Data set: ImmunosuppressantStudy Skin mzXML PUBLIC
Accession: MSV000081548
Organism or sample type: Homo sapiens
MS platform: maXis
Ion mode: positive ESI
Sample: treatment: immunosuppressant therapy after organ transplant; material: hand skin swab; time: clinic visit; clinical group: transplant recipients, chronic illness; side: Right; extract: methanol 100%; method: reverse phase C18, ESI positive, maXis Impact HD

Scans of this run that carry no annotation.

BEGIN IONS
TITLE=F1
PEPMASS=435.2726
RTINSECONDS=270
81.073 5
97.066 6
97.100 7
107.091 5
125.097 9
136.089 5
149.062 5
166.192 5
179.010 5
191.099 5
227.131 7
234.111 5
245.139 7
265.143 5
319.192 8
433.220 8
433.256 29
435.272 100
END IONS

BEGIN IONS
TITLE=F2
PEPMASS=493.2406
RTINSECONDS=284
109.101 12
119.086 7
162.070 8
165.090 8
166.102 8
169.106 7
174.088 8
185.104 7
190.054 8
201.157 7
209.152 8
243.155 7
304.167 7
323.150 8
346.263 8
490.303 7
491.297 8
493.240 100
END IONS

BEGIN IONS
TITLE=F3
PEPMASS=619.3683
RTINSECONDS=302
269.939 5
274.933 6
289.944 6
292.922 5
309.951 6
331.954 15
352.946 6
393.971 15
413.976 13
415.970 13
455.986 14
457.983 7
475.994 18
477.991 25
540.006 100
541.007 10
558.017 19
619.374 6
END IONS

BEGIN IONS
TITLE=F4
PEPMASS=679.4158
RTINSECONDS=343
121.103 6
124.119 6
145.154 6
153.091 9
184.073 10
204.108 6
214.127 7
227.131 10
273.080 6
275.196 6
297.271 6
349.245 7
365.196 6
451.230 7
491.314 8
637.354 7
677.399 15
679.415 100
END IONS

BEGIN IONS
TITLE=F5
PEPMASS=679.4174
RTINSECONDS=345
133.104 9
135.083 9
184.070 13
209.115 12
227.200 10
265.185 11
267.121 16
267.151 11
375.201 10
387.240 10
407.245 11
429.218 10
453.295 11
457.228 9
489.251 11
515.320 17
677.371 100
679.419 39
END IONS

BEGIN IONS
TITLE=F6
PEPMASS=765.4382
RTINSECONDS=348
97.095 10
147.094 10
168.969 10
189.133 11
190.114 9
209.152 16
228.133 11
255.133 12
261.152 13
327.096 11
343.235 9
351.215 13
399.240 10
577.334 20
748.491 9
763.402 13
763.415 20
765.442 100
END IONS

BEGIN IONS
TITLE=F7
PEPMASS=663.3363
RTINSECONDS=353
109.101 7
137.095 6
139.975 5
166.144 7
179.106 5
184.072 9
185.077 5
227.129 8
257.154 8
319.220 5
326.199 5
339.147 6
370.240 6
371.161 7
453.176 5
457.327 5
583.400 6
663.335 100
END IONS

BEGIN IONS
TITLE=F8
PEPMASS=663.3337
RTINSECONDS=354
125.097 5
133.097 5
137.094 7
184.072 10
187.115 5
205.117 4
207.142 4
222.011 3
227.133 5
239.175 4
363.215 3
365.217 4
397.262 4
398.272 3
487.245 4
543.387 6
660.343 4
663.334 100
END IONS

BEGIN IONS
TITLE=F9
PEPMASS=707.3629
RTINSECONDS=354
123.040 14
137.061 10
151.116 9
163.144 9
175.094 9
184.075 17
189.163 9
193.121 9
199.152 11
394.284 9
395.196 11
401.214 9
518.345 10
561.371 17
607.424 15
657.393 12
705.406 25
707.362 100
END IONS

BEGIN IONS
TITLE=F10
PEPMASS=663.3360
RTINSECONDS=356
81.069 9
143.112 8
184.072 10
193.152 11
239.169 9
247.168 9
275.163 9
295.070 8
303.178 9
322.910 8
339.160 10
351.176 8
543.400 9
563.402 12
585.456 9
661.379 15
661.419 17
663.333 100
END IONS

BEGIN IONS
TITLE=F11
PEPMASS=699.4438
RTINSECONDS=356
95.089 4
99.081 8
149.093 6
189.059 5
199.114 6
205.123 4
249.157 4
267.130 4
377.286 5
415.236 5
495.314 4
512.340 4
543.064 4
605.420 22
606.437 5
697.322 4
697.429 11
699.443 100
END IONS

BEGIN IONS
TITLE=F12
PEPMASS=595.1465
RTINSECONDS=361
99.080 7
149.024 70
150.026 8
167.110 9
193.049 42
237.110 9
294.238 12
311.134 8
345.134 8
385.089 19
386.091 10
517.371 62
518.373 16
577.132 100
578.135 39
579.143 19
592.391 8
593.318 11
END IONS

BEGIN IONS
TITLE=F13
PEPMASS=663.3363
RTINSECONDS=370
89.059 6
133.084 8
145.100 6
184.066 7
228.132 7
267.149 6
300.158 6
309.283 12
310.281 7
343.224 6
393.255 6
422.286 6
423.333 6
446.292 6
660.339 7
660.388 11
661.446 59
663.334 100
END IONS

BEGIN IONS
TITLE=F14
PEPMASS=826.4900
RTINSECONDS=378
141.092 7
171.099 9
184.073 12
189.114 40
190.115 11
191.097 8
227.130 67
228.130 16
245.137 100
246.143 19
246.186 9
313.273 80
314.276 21
315.283 7
329.084 7
428.377 10
483.369 56
484.369 18
END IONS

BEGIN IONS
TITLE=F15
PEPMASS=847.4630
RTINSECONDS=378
184.067 6
195.092 4
227.126 5
263.141 5
273.185 5
283.262 4
313.275 5
314.284 6
385.185 7
405.133 5
410.457 5
465.300 7
545.275 6
591.235 6
660.366 7
685.412 5
751.512 4
847.462 100
END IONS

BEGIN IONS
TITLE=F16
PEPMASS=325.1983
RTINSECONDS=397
79.059 9
80.049 8
163.146 7
184.207 9
186.221 100
187.225 26
219.047 9
325.200 20
END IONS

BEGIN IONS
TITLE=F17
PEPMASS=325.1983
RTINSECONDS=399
125.095 11
143.086 13
149.096 12
184.206 9
186.221 100
187.227 17
215.171 11
251.154 11
END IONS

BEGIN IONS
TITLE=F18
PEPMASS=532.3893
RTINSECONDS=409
102.094 5
109.102 8
133.097 7
147.118 5
149.101 5
157.109 5
222.041 8
227.123 7
297.180 6
311.294 100
312.297 23
322.242 5
408.342 14
408.672 6
409.347 6
457.340 7
529.276 11
532.388 73
END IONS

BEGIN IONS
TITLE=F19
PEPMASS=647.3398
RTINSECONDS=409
102.065 4
107.086 7
121.103 4
153.086 3
163.113 4
169.103 6
267.191 5
279.147 3
333.183 4
355.284 4
361.237 5
367.254 4
391.347 4
441.330 4
527.389 9
588.148 4
645.403 5
647.340 100
END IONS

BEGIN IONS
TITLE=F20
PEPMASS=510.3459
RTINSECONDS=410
95.093 4
102.091 5
104.107 4
119.086 6
151.114 4
151.150 4
181.105 4
184.070 4
197.119 4
251.003 4
303.189 4
311.296 100
312.297 28
313.305 5
427.339 9
431.412 4
450.302 4
510.351 12
END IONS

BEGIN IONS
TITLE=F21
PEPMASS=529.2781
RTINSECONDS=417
100.081 8
109.102 8
121.100 13
123.041 8
142.937 13
151.107 8
167.108 14
175.073 9
189.133 8
213.123 12
233.114 11
267.162 12
283.259 11
307.130 8
307.172 10
409.332 13
527.352 8
529.278 100
END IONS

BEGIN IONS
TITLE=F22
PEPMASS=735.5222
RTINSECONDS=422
99.082 4
117.063 4
123.037 4
133.088 8
137.092 4
158.106 4
184.076 5
312.144 5
334.194 4
383.157 4
447.239 4
461.211 4
479.244 4
548.372 5
642.518 6
718.437 4
733.464 14
735.521 100
END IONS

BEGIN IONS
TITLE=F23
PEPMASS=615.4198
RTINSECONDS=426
81.080 7
121.079 8
123.121 7
155.113 6
177.017 6
183.091 7
229.111 6
229.147 8
254.142 7
265.158 7
269.250 7
291.174 6
294.988 6
311.296 10
409.333 6
421.701 6
537.382 9
615.421 100
END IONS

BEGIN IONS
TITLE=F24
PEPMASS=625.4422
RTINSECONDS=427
119.088 3
121.103 4
133.086 4
229.158 5
299.198 4
311.295 8
331.955 6
393.971 6
413.977 5
437.341 4
455.991 7
477.991 12
540.005 17
541.012 6
558.016 5
622.028 100
623.031 47
623.418 5
END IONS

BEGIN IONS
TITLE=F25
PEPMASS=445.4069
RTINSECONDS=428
81.071 4
109.101 5
121.102 4
125.062 4
131.070 4
148.016 3
151.075 4
172.134 3
179.050 4
309.278 6
310.284 7
311.294 100
312.296 25
313.301 9
325.309 11
326.294 4
327.323 4
399.232 4
END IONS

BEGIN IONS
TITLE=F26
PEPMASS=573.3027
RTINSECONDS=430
105.069 5
121.103 5
133.086 6
150.100 5
165.056 7
185.082 6
243.123 5
245.141 7
294.168 5
299.195 8
311.293 6
366.297 5
383.292 21
384.292 7
453.356 13
555.519 11
571.356 5
573.304 100
END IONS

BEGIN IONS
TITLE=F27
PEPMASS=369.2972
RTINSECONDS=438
91.052 3
95.052 3
137.123 3
147.118 3
153.128 3
159.112 3
164.109 3
183.079 2
369.297 100
END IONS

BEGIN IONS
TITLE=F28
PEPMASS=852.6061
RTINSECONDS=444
115.109 1
121.026 1
189.111 1
289.135 1
421.223 1
424.302 1
491.342 1
521.345 1
522.596 1
537.339 1
623.614 1
848.526 1
848.672 1
849.417 1
849.490 1
849.534 2
849.623 2
852.609 100
END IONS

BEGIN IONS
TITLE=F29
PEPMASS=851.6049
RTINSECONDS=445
115.111 1
173.151 1
174.158 1
175.144 1
184.076 1
501.316 1
548.676 1
847.651 1
848.558 1
848.650 1
849.500 1
849.572 1
849.638 1
849.725 1
851.605 100
END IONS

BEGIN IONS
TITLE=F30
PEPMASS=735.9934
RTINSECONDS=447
89.058 35
117.092 59
133.086 100
167.110 27
177.110 78
221.139 32
227.129 27
311.306 27
333.188 39
349.191 26
363.287 45
365.244 23
395.279 55
396.277 30
453.265 23
595.336 24
733.466 36
734.463 39
END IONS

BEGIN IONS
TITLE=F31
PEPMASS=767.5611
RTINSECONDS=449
103.037 6
128.118 7
139.079 5
153.061 6
171.122 6
225.131 6
244.091 6
367.136 6
393.302 9
395.277 100
396.278 43
397.281 14
436.294 6
468.389 7
560.070 6
764.454 6
765.503 7
765.542 10
END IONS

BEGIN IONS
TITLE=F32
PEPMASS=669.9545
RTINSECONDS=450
89.060 40
117.093 31
133.086 100
177.112 49
184.074 29
211.100 17
221.136 22
239.150 32
269.290 19
283.265 36
289.158 25
311.292 41
317.175 21
333.189 27
377.216 24
421.242 27
666.446 19
667.446 23
END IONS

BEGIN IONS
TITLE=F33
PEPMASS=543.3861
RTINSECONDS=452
91.056 9
101.060 15
142.940 13
143.153 8
147.075 11
151.048 9
223.063 8
233.113 12
261.181 10
311.157 9
313.273 14
389.408 8
398.276 11
419.321 9
439.344 10
507.328 10
541.363 13
543.386 100
END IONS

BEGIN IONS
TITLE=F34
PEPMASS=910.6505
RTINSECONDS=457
145.104 1
909.124 1
910.651 100
END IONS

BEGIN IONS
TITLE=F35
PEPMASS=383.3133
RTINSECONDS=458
95.089 2
97.070 3
97.101 3
143.069 3
174.047 2
201.163 3
205.002 2
205.137 2
209.084 2
214.252 2
221.222 2
255.793 2
383.314 100
END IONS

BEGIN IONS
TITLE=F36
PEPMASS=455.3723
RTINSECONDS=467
93.070 6
95.084 16
109.100 9
131.090 8
137.135 9
151.153 6
159.119 9
251.048 8
253.140 6
327.077 100
328.081 31
329.081 8
339.323 7
369.126 66
370.130 23
377.318 10
411.174 16
412.175 6
END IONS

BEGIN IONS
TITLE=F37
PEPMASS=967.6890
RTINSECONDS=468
115.112 1
117.092 1
159.138 1
173.155 2
174.158 1
231.195 1
232.201 1
963.734 2
964.740 2
965.583 1
965.664 1
965.737 1
967.690 100
END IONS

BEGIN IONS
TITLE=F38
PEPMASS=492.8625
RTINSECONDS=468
117.091 88
173.155 35
232.203 38
251.052 40
269.156 36
311.221 63
313.195 40
331.203 50
363.181 38
371.246 45
372.244 40
427.307 42
428.306 41
429.279 100
445.317 35
447.294 57
485.339 55
END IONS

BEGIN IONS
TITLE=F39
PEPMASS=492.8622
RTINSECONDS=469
117.092 52
126.137 35
173.153 77
200.114 34
311.221 40
329.223 50
369.262 82
371.239 100
372.239 37
387.271 45
389.249 59
427.301 45
429.278 91
430.294 40
445.313 79
485.341 34
487.333 39
END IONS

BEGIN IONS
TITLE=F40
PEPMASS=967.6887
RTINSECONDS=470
115.112 1
116.114 1
173.152 2
174.157 2
231.196 1
963.732 1
964.731 1
965.750 1
967.689 100
END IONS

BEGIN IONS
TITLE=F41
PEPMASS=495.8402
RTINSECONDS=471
79.052 5
83.048 6
95.084 7
127.075 5
131.083 6
147.118 6
149.060 6
159.167 6
165.088 6
190.164 6
311.216 11
313.200 6
331.204 7
381.285 6
389.251 8
429.275 6
493.345 12
495.840 100
END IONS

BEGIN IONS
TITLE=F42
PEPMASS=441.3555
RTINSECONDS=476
79.054 6
81.071 6
107.089 6
117.069 7
126.090 6
133.101 6
135.120 6
137.098 6
139.077 7
145.099 8
207.118 6
209.115 6
236.050 7
311.294 6
327.212 6
353.280 7
390.206 7
441.352 100
END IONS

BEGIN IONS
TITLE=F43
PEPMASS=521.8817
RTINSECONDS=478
89.061 33
117.091 38
173.154 100
177.116 32
231.197 28
233.173 58
371.237 25
422.252 30
427.297 37
429.288 28
430.280 26
485.341 26
487.330 32
519.363 44
END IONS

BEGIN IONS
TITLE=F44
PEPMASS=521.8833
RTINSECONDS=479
115.111 30
117.090 44
133.086 16
173.154 100
174.158 20
177.111 27
231.197 21
311.218 18
369.264 32
371.240 31
377.217 18
387.274 25
427.299 19
429.284 42
447.297 19
485.341 15
505.329 16
519.363 18
END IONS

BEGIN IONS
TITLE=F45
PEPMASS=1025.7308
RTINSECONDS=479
115.111 2
116.114 1
117.091 1
173.154 4
174.158 1
231.196 1
233.173 1
1021.785 1
1022.784 2
1023.783 1
1025.730 100
END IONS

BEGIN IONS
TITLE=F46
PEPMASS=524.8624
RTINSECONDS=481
105.067 1
173.155 2
174.156 1
255.163 1
311.222 2
369.260 2
371.239 4
387.270 2
389.251 3
427.303 2
429.281 3
445.309 2
448.293 1
487.321 2
505.334 2
522.383 1
522.598 2
524.861 100
END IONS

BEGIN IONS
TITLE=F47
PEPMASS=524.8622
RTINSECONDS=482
115.110 3
116.115 3
117.090 3
173.151 4
206.194 3
209.121 4
311.222 3
312.224 3
331.212 2
371.242 6
387.265 3
389.254 3
390.256 4
427.298 3
485.348 3
522.594 5
524.862 100
END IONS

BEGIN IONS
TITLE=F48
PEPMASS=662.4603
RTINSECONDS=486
89.059 26
111.120 27
133.086 60
177.112 36
221.137 24
227.130 25
283.263 30
307.261 28
309.282 41
377.216 28
439.203 52
495.265 100
496.270 37
551.327 57
607.389 26
657.365 33
659.472 34
660.463 25
END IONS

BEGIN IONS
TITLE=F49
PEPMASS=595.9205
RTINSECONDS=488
89.059 42
133.086 100
151.095 11
177.113 57
195.124 10
221.137 24
333.189 21
375.201 16
377.214 30
419.221 19
421.242 23
427.297 14
449.324 30
463.250 16
525.296 14
569.311 16
593.413 17
594.397 11
END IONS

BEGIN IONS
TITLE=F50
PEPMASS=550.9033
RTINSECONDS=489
115.113 38
117.093 48
133.086 39
173.153 100
175.133 21
177.113 28
231.196 22
333.188 19
369.264 37
371.240 41
377.214 23
389.254 21
427.307 22
429.281 63
505.334 24
525.286 22
549.376 52
END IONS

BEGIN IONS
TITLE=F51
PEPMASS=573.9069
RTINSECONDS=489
89.060 57
117.089 17
133.086 100
177.112 56
188.103 14
221.137 20
243.119 12
263.163 32
284.177 12
309.192 12
333.191 45
377.214 27
419.228 13
421.239 16
463.246 22
469.349 12
525.281 22
569.321 19
END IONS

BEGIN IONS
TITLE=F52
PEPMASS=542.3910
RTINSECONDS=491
115.112 58
117.091 90
173.154 100
175.133 24
231.196 18
233.179 32
283.268 17
311.213 31
313.197 16
369.259 44
371.240 62
387.273 30
389.248 18
427.300 18
429.284 46
430.296 15
445.312 28
485.344 29
END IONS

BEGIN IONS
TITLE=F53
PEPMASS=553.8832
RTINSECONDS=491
115.114 1
117.091 1
133.085 1
173.154 4
233.177 1
255.157 1
311.218 3
369.263 1
371.239 2
421.241 1
427.304 1
429.280 1
445.310 1
487.325 1
488.320 1
551.390 5
553.883 100
END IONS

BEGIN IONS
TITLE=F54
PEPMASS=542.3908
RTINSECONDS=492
101.060 20
115.111 42
117.091 42
173.155 100
175.133 19
211.133 14
231.195 22
255.161 20
269.175 16
311.223 32
313.195 33
329.232 14
369.263 62
371.242 48
387.273 44
429.282 18
445.307 32
487.324 32
END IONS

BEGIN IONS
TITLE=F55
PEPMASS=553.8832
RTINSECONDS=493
115.110 2
117.092 2
171.141 1
173.153 3
311.220 2
313.206 2
371.240 2
389.253 1
428.307 2
429.283 1
445.317 1
447.297 2
485.349 1
487.320 1
488.320 1
504.369 1
551.385 1
553.883 100
END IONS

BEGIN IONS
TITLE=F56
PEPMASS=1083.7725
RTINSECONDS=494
115.110 3
116.080 1
117.090 2
159.117 1
173.155 5
174.159 1
228.133 1
231.196 3
232.206 1
421.327 4
617.426 2
685.433 3
686.435 2
1079.685 2
1079.817 2
1080.823 2
1081.729 2
1083.771 100
END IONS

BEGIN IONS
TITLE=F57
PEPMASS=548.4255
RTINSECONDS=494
110.106 34
115.109 79
117.093 65
141.087 34
173.156 100
175.135 36
289.237 49
293.173 54
311.215 65
369.263 55
371.241 63
389.262 86
427.301 45
429.278 35
447.297 35
448.292 42
487.319 45
545.363 35
END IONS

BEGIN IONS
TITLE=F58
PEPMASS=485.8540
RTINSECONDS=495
99.045 28
101.059 18
113.060 15
119.083 11
133.100 35
147.085 13
147.118 19
151.114 14
157.103 16
165.127 16
175.114 42
193.122 42
194.127 14
211.135 43
233.115 100
349.268 10
367.356 12
483.374 21
END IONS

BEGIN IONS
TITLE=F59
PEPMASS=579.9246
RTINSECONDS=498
115.112 85
117.091 24
173.154 100
231.197 26
289.239 19
311.218 29
321.172 18
369.260 36
371.240 38
429.286 23
430.288 18
485.347 24
487.323 19
505.339 21
543.386 20
563.381 18
577.401 24
577.474 18
END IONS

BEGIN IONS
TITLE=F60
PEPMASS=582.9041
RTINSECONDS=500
115.112 1
117.092 1
173.154 3
231.194 1
293.174 1
311.220 1
369.260 1
371.240 1
429.286 2
485.346 1
582.905 100
END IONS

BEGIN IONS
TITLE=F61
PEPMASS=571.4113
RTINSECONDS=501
115.112 47
117.091 59
173.153 100
174.159 24
231.197 20
233.176 25
311.221 36
315.156 20
369.263 39
371.241 34
387.273 20
427.304 25
429.283 37
445.314 27
485.344 17
487.324 21
543.386 15
571.411 16
END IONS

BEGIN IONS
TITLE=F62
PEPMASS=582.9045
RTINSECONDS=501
115.111 1
173.155 2
311.218 1
369.262 1
429.282 1
582.904 100
END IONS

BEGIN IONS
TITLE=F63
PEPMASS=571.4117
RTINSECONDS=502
115.111 65
117.091 49
173.154 100
174.158 18
175.132 24
231.196 23
233.172 26
255.156 15
311.219 18
369.260 29
371.242 33
427.301 16
429.281 40
485.347 30
486.356 16
487.320 22
503.349 14
571.413 15
END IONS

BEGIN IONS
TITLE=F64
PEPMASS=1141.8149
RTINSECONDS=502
115.111 3
117.092 2
173.153 5
174.157 2
175.134 1
192.166 1
231.193 1
232.198 1
233.177 1
1137.864 2
1138.861 2
1141.814 100
END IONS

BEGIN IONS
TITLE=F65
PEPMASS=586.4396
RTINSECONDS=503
99.046 5
199.170 5
233.156 4
277.189 4
293.183 8
307.191 5
310.283 4
331.154 6
333.168 21
334.174 4
347.259 4
582.408 5
582.818 4
582.905 59
583.406 100
583.907 52
584.408 20
584.913 7
END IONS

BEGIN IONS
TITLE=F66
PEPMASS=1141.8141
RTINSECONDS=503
115.111 4
116.117 2
173.154 7
174.156 2
175.129 1
176.163 1
225.212 1
231.195 2
232.195 1
289.232 1
477.350 1
479.377 1
484.381 1
1136.844 1
1137.862 2
1138.862 2
1139.794 1
1141.814 100
END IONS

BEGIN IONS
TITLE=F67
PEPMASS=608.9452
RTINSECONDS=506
115.111 23
117.090 37
153.096 21
161.103 23
173.130 28
173.155 100
175.132 18
231.195 29
233.171 19
255.156 17
255.233 45
262.257 36
283.265 48
327.180 28
369.261 22
371.240 32
487.320 23
563.375 18
END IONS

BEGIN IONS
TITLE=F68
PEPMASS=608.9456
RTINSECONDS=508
115.112 37
117.091 39
173.154 100
174.155 14
231.195 39
233.174 20
262.254 14
289.238 17
311.219 15
313.196 16
369.261 22
371.241 32
387.273 17
429.284 31
445.310 20
485.344 13
487.325 16
505.333 20
END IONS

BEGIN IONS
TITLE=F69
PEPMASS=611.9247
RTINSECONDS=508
115.111 1
117.090 1
173.154 3
174.158 1
231.195 1
255.232 1
283.263 1
311.219 2
369.261 1
371.243 2
372.245 1
429.284 2
609.500 1
611.925 100
END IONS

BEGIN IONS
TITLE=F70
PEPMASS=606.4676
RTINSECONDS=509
115.112 43
117.091 43
173.154 100
174.158 11
175.134 14
227.203 14
231.195 19
233.174 17
311.219 13
313.202 11
369.262 12
371.240 14
427.301 14
429.281 27
445.314 10
487.328 14
503.351 11
505.334 11
END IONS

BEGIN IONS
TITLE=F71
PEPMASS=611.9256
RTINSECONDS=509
115.111 1
173.153 4
174.158 1
231.196 1
311.218 1
369.262 1
387.274 1
429.283 1
485.346 1
611.926 100
END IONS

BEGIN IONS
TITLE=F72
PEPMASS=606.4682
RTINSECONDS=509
115.112 44
117.091 31
173.154 100
174.158 15
175.132 15
231.197 25
233.175 18
289.236 10
311.219 18
369.264 19
371.241 16
427.305 12
429.281 24
445.308 10
485.343 15
487.323 12
505.334 11
561.398 13
END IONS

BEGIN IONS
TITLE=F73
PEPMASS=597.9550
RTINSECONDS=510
115.111 21
117.091 43
173.154 100
174.154 11
175.133 25
231.196 14
233.175 28
311.217 19
369.260 25
371.239 18
387.273 15
427.303 15
429.283 23
445.314 12
485.344 13
503.353 9
543.389 10
545.369 8
END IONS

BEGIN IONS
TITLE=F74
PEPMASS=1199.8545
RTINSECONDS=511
115.112 3
116.115 1
117.091 2
159.142 1
173.154 7
174.159 1
175.133 1
231.198 2
232.198 1
233.175 2
289.235 1
290.243 1
1194.898 1
1195.901 4
1196.908 3
1197.844 1
1197.901 2
1199.856 100
END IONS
